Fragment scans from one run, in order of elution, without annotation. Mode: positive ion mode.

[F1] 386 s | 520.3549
      m/z intensité
  104.110        19
  112.992        19
  119.083        17
  120.964        17
  125.001        20
  131.093        17
  148.135        21
  184.073       100
  184.101        22
  189.163        19
  249.105        19
  267.163        21
  272.164        19
  289.147        19
  293.130        22
  320.166        19
  323.239        18
  354.195        17
  359.251        19
  374.302        19
  375.231        19
  401.196        17
  401.262        24
  439.123        18
  449.278        19
  455.098        22
  457.244        21
  481.231        66

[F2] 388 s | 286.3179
      m/z intensité
  108.089        68
  109.010        59
  115.960        59
  118.029       100
  125.000        86
  130.999        63
  133.035        66
  133.110        76
  137.101        69
  146.972        51
  160.109        61
  170.008        66
  171.926        75
  182.102        59
  182.903        56
  183.933        56
  186.976        66
  200.973        51
  201.077        61
  202.879        75
  203.055        73
  211.047        75
  218.932        63
  234.928        76
  237.075        69
  238.146        69
  243.905        71
  244.932        78

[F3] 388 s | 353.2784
      m/z intensité
   94.986        38
   95.087        32
  105.077        36
  106.069        34
  107.083        51
  110.102        29
  117.069        30
  121.101       100
  131.004        43
  131.083        41
  133.097        33
  135.115        59
  145.104        36
  147.112        30
  149.133        38
  163.150        33
  187.145        32
  191.175        36
  198.966        31
  210.190        30
  214.094        31
  234.130        30
  235.166        39
  238.997        38
  243.211        39
  249.183        29
  261.226        38
  275.847        40

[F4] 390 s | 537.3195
      m/z intensité
  103.059        44
  104.108       100
  119.082        54
  145.101        43
  162.099        44
  179.125        66
  185.052        62
  185.139        57
  189.165        57
  205.085        45
  213.169        46
  225.113        49
  227.139        44
  233.077        49
  251.122        44
  266.110        45
  275.117        56
  296.127        51
  305.129        48
  321.142        46
  341.150        43
  349.211        43
  357.032        43
  358.293        49
  376.852        44
  393.116        51
  424.470        51
  446.262        47

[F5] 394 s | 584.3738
      m/z intensité
  111.067        16
  135.058        16
  137.101        13
  184.071        13
  221.114        13
  239.091        18
  250.959        13
  276.168        14
  313.273        14
  321.121        13
  322.239        16
  353.136        14
  354.379        19
  367.186        13
  413.730        21
  435.241        14
  453.439        18
  473.708        16
  481.254        20
  482.257        20
  483.264        13
  497.013        18
  525.135        15
  525.280       100
  526.290        48
  526.947        14
  529.353        18
  561.345        14

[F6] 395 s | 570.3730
      m/z intensité
  101.053         5
  155.010        16
  156.010         6
  170.004         6
  173.023         5
  184.073       100
  185.075        11
  203.044         5
  207.997         6
  219.971         6
  242.293         7
  251.126         6
  259.111         5
  261.037         6
  265.189         5
  294.895         6
  305.144         6
  313.272        23
  314.276        12
  315.136         7
  341.931         6
  353.237         5
  367.213         6
  430.082         7
  445.129         7
  452.067         5
  459.068         5
  567.170         5

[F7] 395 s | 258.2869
      m/z intensité
  119.089        18
  129.983        24
  141.021        23
  156.081        38
  157.084        17
  158.098        17
  164.971        18
  167.027        23
  168.913        23
  171.106        91
  172.114        41
  173.116        27
  175.054        25
  181.048        18
  184.116        20
  185.109        25
  194.908        31
  194.986        20
  197.110        17
  198.924        20
  207.926        19
  212.148        22
  212.888        22
  214.150        19
  234.951        20
  256.170        24
  256.204       100
  256.256        17

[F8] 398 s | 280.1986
      m/z intensité
  107.085        14
  109.104        13
  119.081        14
  125.101        18
  133.101        17
  136.089        22
  150.091        29
  152.117        13
  163.074        17
  163.156        17
  170.136        13
  172.112        13
  181.061        16
  182.118        17
  183.140        13
  184.111        13
  194.079        28
  195.083        15
  207.125        17
  209.101        17
  224.128       100
  225.131        31
  227.073        13
  230.925        19
  233.151        15
  239.952        15
  247.922        14
  248.951        18

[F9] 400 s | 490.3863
      m/z intensité
  104.107       100
  121.067        45
  123.046        45
  131.070        63
  140.079        48
  156.100        63
  166.010        47
  178.107        46
  193.086        63
  195.004        79
  200.947        48
  234.127        47
  235.133        55
  239.940        46
  242.034        45
  288.112        59
  310.110        55
  325.282        87
  349.167        51
  356.776        46
  359.288        54
  373.006        47
  385.146        49
  387.188        47
  420.188        46
  433.232        66
  434.240        55
  451.238        45

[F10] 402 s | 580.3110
      m/z intensité
  104.109        60
  105.112        28
  115.037        30
  146.974        33
  149.018        27
  173.129        25
  230.992        61
  248.976        26
  249.006        47
  260.185        28
  264.972        27
  269.011        25
  277.108        26
  319.248        29
  332.196        25
  338.289        26
  341.040        76
  353.266       100
  358.127        30
  363.124        25
  405.228        26
  411.761        32
  419.251        40
  481.305        29
  496.345        26
  497.294        28
  525.298        40
  577.315        29

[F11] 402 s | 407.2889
      m/z intensité
  111.043        15
  113.060        17
  122.105        18
  138.102        18
  147.046        16
  157.008        16
  178.973        15
  191.015        18
  192.186        15
  197.131        15
  214.164        15
  276.131        15
  287.166        17
  292.864        15
  296.146        15
  298.889        16
  299.075        17
  305.678        23
  316.858        15
  325.171        15
  334.238        17
  349.126        16
  363.131        15
  378.875        16
  389.175        17
  389.263       100
  390.267        22
  405.195        18

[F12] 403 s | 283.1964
      m/z intensité
  100.930        31
  102.089        13
  105.020        20
  111.050        16
  118.923        58
  123.079        17
  134.074        16
  136.931       100
  139.938        18
  149.078        28
  151.051        16
  154.941        76
  156.861        16
  172.956        25
  180.997        14
  191.084        29
  192.954        38
  196.099        19
  197.084        25
  198.127        17
  199.115        14
  201.026        14
  209.959        16
  219.094        20
  221.046        23
  222.994        21
  234.965        14
  281.214        14

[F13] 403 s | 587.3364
      m/z intensité
   87.984       100
  104.124        64
  117.097        93
  203.057        75
  238.963        68
  269.144        85
  305.136        68
  318.007        73
  318.135        69
  320.212        69
  320.251        69
  327.187        68
  333.198        76
  336.195        71
  376.253        66
  381.183        75
  384.170        71
  389.199        71
  401.446        75
  403.175        81
  407.221        73
  474.664        85
  479.686        95
  488.224        73
  495.733        81
  511.756        68
  550.028        68
  578.879        69

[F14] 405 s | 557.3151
      m/z intensité
   59.017        26
  123.041        26
  123.114        23
  137.145        23
  138.135        25
  147.013        44
  159.120        23
  165.024        43
  187.145        25
  215.123        23
  250.110        23
  252.129        30
  256.299        23
  277.147        23
  292.983        27
  293.242        24
  307.099        23
  313.272       100
  326.079        26
  330.873        26
  337.202        28
  406.293        24
  435.255        24
  450.404        23
  450.919        26
  463.233        25
  513.034        31
  529.149        23

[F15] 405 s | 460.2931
      m/z intensité
  120.966        20
  145.997        26
  168.083        19
  169.086        17
  176.991        45
  191.139        13
  199.098        18
  213.960        13
  220.029        13
  233.077        13
  269.187        14
  287.207        13
  287.274        13
  290.142        14
  302.859        13
  337.271        16
  343.267        13
  352.014        17
  357.272        13
  386.682        15
  394.189        13
  399.222        36
  405.286        13
  409.981        14
  417.236       100
  418.238        22
  430.060        14
  458.385        14

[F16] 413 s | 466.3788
      m/z intensité
  109.025        24
  124.075        23
  150.068        69
  165.088        26
  168.078       100
  169.092        27
  197.204        24
  209.052        28
  227.064        21
  236.135        23
  267.163        24
  292.301        46
  295.243        23
  310.184        21
  329.214        23
  339.165        33
  341.202        29
  345.055        22
  355.030        21
  372.287        22
  378.047        27
  389.698        27
  393.203        21
  393.333        21
  442.206        24
  463.287        23
  464.233        22
  464.319        21

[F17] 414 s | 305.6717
      m/z intensité
  104.105       100
  105.114        55
  137.060        93
  161.061        56
  161.125        51
  162.949        49
  163.110        49
  172.943        55
  181.032        49
  181.064        49
  184.075        88
  192.945        63
  210.978        48
  212.981        48
  240.097        78
  247.092        49
  247.888        56
  252.073        53
  253.807        51
  254.957        46
  254.998        48
  261.149        47
  263.093        54
  266.084        47
  269.151        46
  275.125        52
  296.044        48
  303.166        53

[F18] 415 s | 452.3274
      m/z intensité
   95.081         9
   97.102         9
   98.097         8
   98.985        24
  121.111         9
  129.849        10
  142.035        10
  201.057         8
  205.116         9
  210.981         9
  256.210         8
  280.299       100
  281.305        17
  282.307         9
  298.306        18
  299.309        29
  303.109        10
  319.052         8
  322.206         9
  325.250         9
  345.243         9
  347.811         8
  367.178         9
  378.276         9
  387.215         8
  406.222         9
  419.282         9
  430.201         8

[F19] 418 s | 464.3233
      m/z intensité
  104.104        23
  121.100        27
  124.999        25
  127.117        28
  143.008        29
  166.069        24
  173.134        23
  203.052        25
  213.071        24
  243.138        28
  265.069        25
  292.301       100
  293.312        24
  308.165        27
  310.310        28
  311.315        26
  327.713        27
  333.202        25
  337.909        24
  340.306        26
  341.304        30
  360.961        28
  377.146        26
  377.196        27
  394.846        34
  395.293        23
  461.323        31
  462.363        30

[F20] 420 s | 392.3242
      m/z intensité
  104.969        33
  111.119        41
  123.075        33
  149.021       100
  150.028        37
  184.076        33
  207.098        40
  207.134        26
  215.156        38
  236.163        41
  263.167        27
  270.102        40
  271.127        32
  280.831        28
  284.921        27
  287.136        28
  295.188        29
  302.043        37
  313.238        26
  315.107        34
  325.128        32
  325.210        28
  326.328        30
  337.181        27
  353.248        30
  359.160        30
  389.266        34
  390.189        34

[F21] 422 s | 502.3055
      m/z intensité
  120.971        23
  123.088        21
  135.120        16
  145.998        21
  155.007        17
  193.084        14
  195.000        24
  206.195        14
  207.179        15
  212.093        18
  233.187        15
  236.148        23
  237.142        14
  302.254        15
  333.171        14
  339.289        57
  340.327        15
  379.286        23
  390.067        19
  431.246        14
  438.201        16
  445.268        48
  446.271        24
  459.247       100
  459.295        14
  459.404        17
  460.250        33
  467.309        15

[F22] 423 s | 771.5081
      m/z intensité
  104.133        38
  214.144        27
  237.004        25
  301.137        31
  321.203        25
  325.921        31
  335.119        28
  356.919        35
  365.190        27
  372.168        27
  393.325        31
  398.103        29
  402.248        29
  407.687        32
  427.254        32
  431.172        32
  431.250        30
  448.261        28
  515.116        26
  579.785        38
  594.664        29
  598.222        25
  606.222        29
  617.224        29
  707.022        31
  707.398        28
  769.550        29
  771.497       100

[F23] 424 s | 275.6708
      m/z intensité
   95.085        16
   99.050        23
  136.926        13
  149.024       100
  150.067         6
  159.093        16
  173.979        12
  184.070        13
  190.221         5
  198.927        11
  199.936        13
  204.017        17
  204.179        12
  206.129         7
  212.920        10
  216.990        11
  217.081        12
  217.113        15
  222.024        11
  228.031        12
  234.963        17
  241.004         8
  250.927        16
  252.965        13
  254.953        10
  258.116        18

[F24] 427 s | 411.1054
      m/z intensité
  119.030        29
  135.113        30
  137.059        36
  139.076        43
  161.095        34
  166.978        32
  183.016        33
  211.152        36
  217.962        35
  226.057        32
  237.078        34
  253.069        36
  265.036        34
  277.134        35
  293.133        30
  301.140       100
  302.157        37
  307.184        29
  328.867        47
  341.235        34
  343.183        30
  347.225        38
  354.228        30
  362.900        38
  363.932        41
  403.227        33
  409.196        35
  409.323        32

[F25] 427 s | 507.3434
      m/z intensité
   97.102        38
  104.106        67
  116.111        34
  123.081        32
  150.003        31
  151.110        38
  165.131        32
  186.088        32
  243.116        35
  261.005        37
  263.083        33
  270.318       100
  312.878        33
  333.209        33
  335.232        31
  337.217        37
  371.156        54
  381.184        51
  393.262        31
  407.242        35
  429.329        54
  446.260        32
  449.278        32
  459.259        32
  461.263        32
  462.267        31
  467.378        39
  505.325        49

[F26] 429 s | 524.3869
      m/z intensité
  104.106         7
  123.084         9
  177.862        10
  181.080         9
  183.930         8
  184.074       100
  185.075         8
  192.053         8
  201.156         8
  225.112         9
  240.097         7
  251.113         9
  262.125        10
  270.309        12
  274.140         8
  293.136         8
  301.152         9
  306.877         8
  341.303        10
  342.309        11
  345.198         8
  354.302        15
  355.045         8
  378.983         8
  454.511         8
  462.318         7
  521.996         7
  522.597        12

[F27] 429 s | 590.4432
      m/z intensité
  117.088        39
  121.060        43
  133.084        89
  164.919        35
  165.099        43
  211.134        36
  214.922        35
  223.143        44
  227.103        47
  251.195        36
  264.916        41
  291.224       100
  292.067        57
  292.241        41
  298.937        50
  310.131        42
  321.195        36
  336.227        36
  349.177        52
  351.282        63
  363.204        59
  367.185        46
  377.261        35
  412.896        35
  421.265        35
  461.270        41
  485.843        45
  499.013        42

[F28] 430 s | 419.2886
      m/z intensité
  153.087        65
  171.060        52
  180.983        50
  184.081        48
  198.907        55
  237.145        48
  249.099        48
  270.014        55
  279.109        53
  285.107        51
  291.017        52
  293.135        96
  299.206        50
  305.000        50
  305.219        64
  308.154        48
  308.860        47
  309.876        47
  316.189        60
  326.881        47
  333.168        50
  338.908        57
  339.315        49
  344.888        54
  349.174        55
  383.967        55
  404.219        49
  417.303       100

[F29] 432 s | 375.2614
      m/z intensité
   93.072        77
  127.034        68
  133.106        68
  149.108       100
  165.027        77
  192.954        68
  198.002        70
  201.165        79
  211.143        71
  219.015        70
  219.982        80
  228.974        79
  240.112        89
  245.079        61
  248.104        71
  249.878        73
  288.957        68
  289.130        66
  295.185        59
  302.953        61
  307.148        80
  321.167        68
  325.167        80
  337.221        80
  355.293        61
  359.247       100
  361.257        88
  373.113        63

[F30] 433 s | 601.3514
      m/z intensité
  107.010        12
  118.865        10
  119.106        16
  122.026        10
  149.105        10
  155.008        22
  164.085        11
  173.023        20
  211.091        11
  223.099        10
  226.941        12
  227.139        12
  243.101        10
  251.123        22
  261.034        20
  291.130        10
  293.162        18
  307.226        10
  325.153        10
  332.240        10
  335.069        20
  341.305       100
  342.311        32
  343.306        17
  388.285        11
  419.198        10
  429.325        10
  479.761        12

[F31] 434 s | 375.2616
      m/z intensité
  127.034        67
  136.933        63
  141.068        55
  151.005        54
  154.072        69
  165.971        76
  181.040        57
  181.083        90
  185.136        90
  191.139        70
  199.109        88
  209.049        73
  219.165        57
  236.980        61
  240.091        66
  248.123        52
  249.106       100
  249.136        57
  250.124        61
  262.883        76
  275.123        76
  307.149        57
  312.995        52
  315.197        55
  318.182        67
  333.173        57
  349.178        69
  373.274        52

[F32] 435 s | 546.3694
      m/z intensité
  104.105        18
  105.110        17
  121.004        10
  155.072        12
  179.120        11
  184.073        20
  195.100        11
  207.996        19
  216.074        13
  235.130        11
  282.043        12
  289.143        13
  295.866        12
  341.309        15
  344.154        12
  384.202        12
  458.437        11
  461.263        33
  462.255        25
  468.355        12
  482.266        12
  486.284        11
  487.275       100
  487.337        12
  488.044        11
  488.282        25
  539.304        11
  543.305        19

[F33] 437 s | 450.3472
      m/z intensité
   95.087        15
  111.111        18
  121.028        14
  125.924        14
  126.031        22
  164.047        15
  176.146        15
  182.054        25
  234.115        15
  235.176        16
  263.083        17
  294.321        19
  299.017        17
  309.137        16
  343.231        14
  353.948        16
  376.304        26
  387.231        24
  391.272        15
  432.318       100
  433.325        19
  434.240        15
  434.334        14
  440.237        16
  447.292        16
  448.264        21
  448.301        14
  448.385        15

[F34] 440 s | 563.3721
      m/z intensité
  161.960        28
  207.062        34
  207.957        28
  277.214        26
  284.332        30
  291.236        22
  293.173       100
  294.348        23
  296.191        25
  315.150        21
  357.254        24
  363.196        21
  375.297        25
  376.960        24
  393.239        21
  400.682        28
  418.761        27
  432.815        22
  446.376        21
  469.255        21
  481.257        26
  488.268        21
  502.318        34
  503.300        24
  515.446        23
  561.344        33
  561.414        37
  563.380        27

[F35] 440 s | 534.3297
      m/z intensité
  104.106        10
  118.122        12
  177.085         9
  184.075        20
  189.944        10
  207.993        15
  231.137         9
  237.002        10
  240.091        10
  242.992        10
  243.123        10
  293.171        12
  308.165         9
  319.217         9
  347.240        10
  351.242         9
  367.312        22
  377.254        10
  397.179        11
  417.113         9
  429.273         9
  447.285       100
  448.289        38
  475.304        10
  482.301         9
  522.301        10
  531.389        15
  532.386        16

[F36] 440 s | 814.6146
      m/z intensité
  122.035         6
  140.067         4
  218.109         4
  272.906         4
  288.920         4
  304.883         4
  312.337         4
  329.153         5
  347.708         4
  349.274       100
  350.278        17
  363.314         4
  375.250         4
  399.261         4
  419.177         5
  419.283         5
  423.294         4
  432.086         4
  465.311         4
  466.329        12
  468.381         5
  483.867         4
  488.339         5
  510.284         4
  558.515         4
  624.197         5
  684.075         5
  769.425         4

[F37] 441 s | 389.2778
      m/z intensité
  118.086        56
  149.020        61
  154.941        55
  155.015        77
  160.091        68
  161.973        67
  167.004        74
  173.048        74
  221.126        77
  239.111        55
  240.177        64
  249.121        62
  250.114        68
  256.067        59
  260.044        74
  263.244        56
  265.016        55
  283.318        61
  287.153        58
  287.177        59
  287.207        55
  299.074        64
  313.241        58
  332.117        62
  339.036        59
  359.081        56
  372.237        55
  387.249       100

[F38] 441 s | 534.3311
      m/z intensité
  110.020        11
  123.081        20
  149.091        10
  159.085        11
  213.998        10
  218.112        11
  233.147        10
  241.014        14
  246.055        10
  252.086        15
  291.129        11
  293.130        13
  294.307        11
  303.289        10
  335.189        11
  365.295        18
  429.273        24
  430.278        26
  447.285       100
  447.357        11
  448.289        34
  449.308        13
  471.293        10
  479.172        10
  511.288        10
  531.382        36
  532.335        15
  532.410        11

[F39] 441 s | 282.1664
      m/z intensité
   85.064        50
   94.007        66
   97.067        51
  118.928        65
  123.115        47
  127.070        58
  136.931        49
  147.119        41
  150.968        55
  162.947        45
  165.055        57
  173.129        47
  181.040        41
  185.114        47
  185.149        72
  189.130        59
  192.951        57
  193.953        59
  195.946        57
  197.003        65
  202.168        46
  210.968       100
  224.125        58
  225.131        66
  247.102        62
  252.914        73
  261.909        80
  280.158        65

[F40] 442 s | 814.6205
      m/z intensité
  117.086         7
  193.084         7
  198.055         7
  204.834         6
  264.114         7
  325.167         6
  336.188         6
  337.229         7
  349.272       100
  350.279        29
  350.347         8
  351.287        16
  389.282         6
  415.233         7
  417.918         7
  419.175         8
  421.319         7
  445.275         7
  449.270         6
  450.333         6
  466.326        19
  467.308         8
  467.340        12
  468.332         7
  488.316         6
  501.239         9
  573.358         6
  656.840         8

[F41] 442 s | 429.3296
      m/z intensité
  109.102        56
  123.081        63
  147.047        56
  153.167        57
  161.963        70
  162.944        60
  170.089       100
  198.130        61
  234.014        73
  293.212        69
  301.275        91
  311.301        64
  318.192        71
  325.333        67
  332.195        60
  340.361        57
  349.264        60
  359.873        67
  363.056        60
  371.301        73
  373.244        60
  375.215        60
  387.262        70
  390.262        74
  393.428        57
  399.205        60
  413.455        57
  427.144        59

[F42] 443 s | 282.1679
      m/z intensité
  114.091        53
  115.068        51
  118.918        40
  119.959        48
  121.109        47
  139.007        43
  145.103        37
  153.056        54
  155.010        42
  155.112        52
  162.948        51
  181.037        47
  189.059        63
  190.927        51
  192.959        52
  195.952        58
  198.963        39
  205.031        37
  210.965       100
  214.100        51
  219.086        38
  228.981        39
  229.982        43
  235.127        39
  242.236        45
  251.135        38
  265.137        42
  268.166        48

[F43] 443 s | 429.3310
      m/z intensité
  109.064        71
  125.095        65
  138.135        58
  161.060        74
  162.099        61
  163.074        48
  163.148        52
  172.958        64
  180.048        55
  181.117        64
  207.116        52
  218.956        59
  221.108        54
  221.224        57
  227.178        59
  228.798        59
  277.055        65
  311.295       100
  324.374        74
  330.186        65
  333.162        59
  341.665        71
  344.896        51
  361.173        54
  369.313        71
  385.216        51
  392.280        54
  407.270        55

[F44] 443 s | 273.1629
      m/z intensité
  104.102        30
  119.085        27
  121.958        28
  136.932        93
  154.945       100
  161.960        32
  162.944        28
  165.024        35
  171.109        31
  172.956        31
  184.073        37
  186.938        28
  192.959        30
  196.950        30
  198.983        31
  199.140        32
  202.109        28
  207.793        30
  210.155        33
  210.966        29
  216.978        30
  228.980        70
  230.028        30
  233.001        33
  234.925        31
  234.954        31
  254.204        38
  271.228        28

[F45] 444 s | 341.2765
      m/z intensité
   90.947        91
  111.041        77
  119.087       100
  122.096        87
  123.115        70
  127.005        70
  131.063        91
  133.071        94
  135.922        70
  137.096        77
  138.089        85
  149.027        66
  162.947        64
  168.980        79
  173.082        85
  179.103        64
  184.076        98
  210.967        66
  219.956        83
  227.112        62
  229.138        77
  254.992        92
  268.309        66
  283.257        83
  295.113        87
  298.171        96
  298.246        70
  339.212        70

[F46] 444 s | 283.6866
      m/z intensité
   98.068        62
  109.102        42
  114.091        53
  121.065        45
  131.003        43
  136.119        49
  136.930        87
  163.107        42
  171.077        44
  176.974        56
  179.106        44
  184.073        56
  192.962        45
  196.124        46
  207.997        52
  210.959       100
  214.986        42
  215.141        49
  222.119        49
  226.012        44
  226.174        54
  226.935        51
  236.977        44
  243.157        47
  256.083        49
  261.156        48
  272.975        46
  280.081        43

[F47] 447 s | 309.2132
      m/z intensité
   91.053        28
   92.949        32
  104.106       100
  108.998        24
  120.010        29
  127.115        25
  133.065        27
  135.113        26
  146.028        25
  147.037        26
  150.050        34
  156.964        25
  157.975        26
  161.007        32
  167.109        31
  176.977        25
  183.938        24
  192.957        29
  201.081        28
  213.009        28
  215.016        24
  217.193        29
  219.036        27
  224.052        25
  240.943        28
  243.070        29
  265.051        29
  266.945        26

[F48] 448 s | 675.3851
      m/z intensité
  130.049         7
  139.021         7
  172.057        10
  211.989         7
  233.166         6
  267.131         7
  280.968         7
  282.117         7
  302.853         7
  321.178         7
  335.171         7
  343.227         7
  345.092         7
  349.177       100
  350.177        40
  351.182         9
  351.261         7
  362.298         8
  363.268         7
  367.187         7
  392.245         7
  407.334         7
  430.689        10
  449.975         8
  462.248         7
  528.762         7
  563.526         7
  672.384         7

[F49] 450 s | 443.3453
      m/z intensité
  109.008        71
  112.998        66
  118.096        80
  135.083        66
  142.932        75
  188.985        82
  208.135        77
  215.156        96
  217.971        96
  219.103        77
  241.042        77
  247.086        71
  267.108        75
  269.096        93
  277.108        68
  289.130        73
  294.174        68
  304.254        64
  307.160        84
  331.234       100
  334.296        86
  335.156        66
  355.214        86
  383.281        75
  383.316        68
  400.223        79
  432.732        68
  441.160        75

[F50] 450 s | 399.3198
      m/z intensité
   99.113        73
  113.058        63
  119.085        61
  123.119        79
  135.079       100
  137.127        63
  139.120        58
  147.056        66
  151.039        66
  172.883        66
  181.056        76
  185.133        60
  193.053        68
  205.054        64
  205.091        58
  215.019        56
  253.139        73
  257.234        74
  261.249        69
  268.045        68
  269.102        81
  281.174        69
  287.059        60
  303.959        58
  313.319        63
  343.220        71
  346.202        60
  389.871        74

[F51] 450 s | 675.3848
      m/z intensité
  116.074        52
  206.141        43
  212.766        31
  214.990        37
  233.172        38
  237.127        39
  305.133        41
  307.211        34
  309.214        40
  333.235        35
  349.174        42
  349.279        32
  350.186       100
  353.165        34
  389.254        35
  393.159        43
  397.651        34
  405.228        34
  408.234        31
  421.282        39
  465.250        38
  490.862        32
  514.927        36
  529.865        38
  548.750        34
  592.734        34
  622.726        37
  673.382        38

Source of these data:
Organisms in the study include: Acropora, Porites
Acquired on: maXis
Study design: Coral holobionts on remote reef islands were sampled along transects across the interface with competing algae or other corals. Samples A to E run from coral, through the interaction zone, into the competitor. The study tests how self versus non-self interactions change the coral metabolome.
Run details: material: coral or algae tissue disc; method: maXis qTOF positive mode; setting: Starbuck island; extract: 70% methanol; transect sample: B
Data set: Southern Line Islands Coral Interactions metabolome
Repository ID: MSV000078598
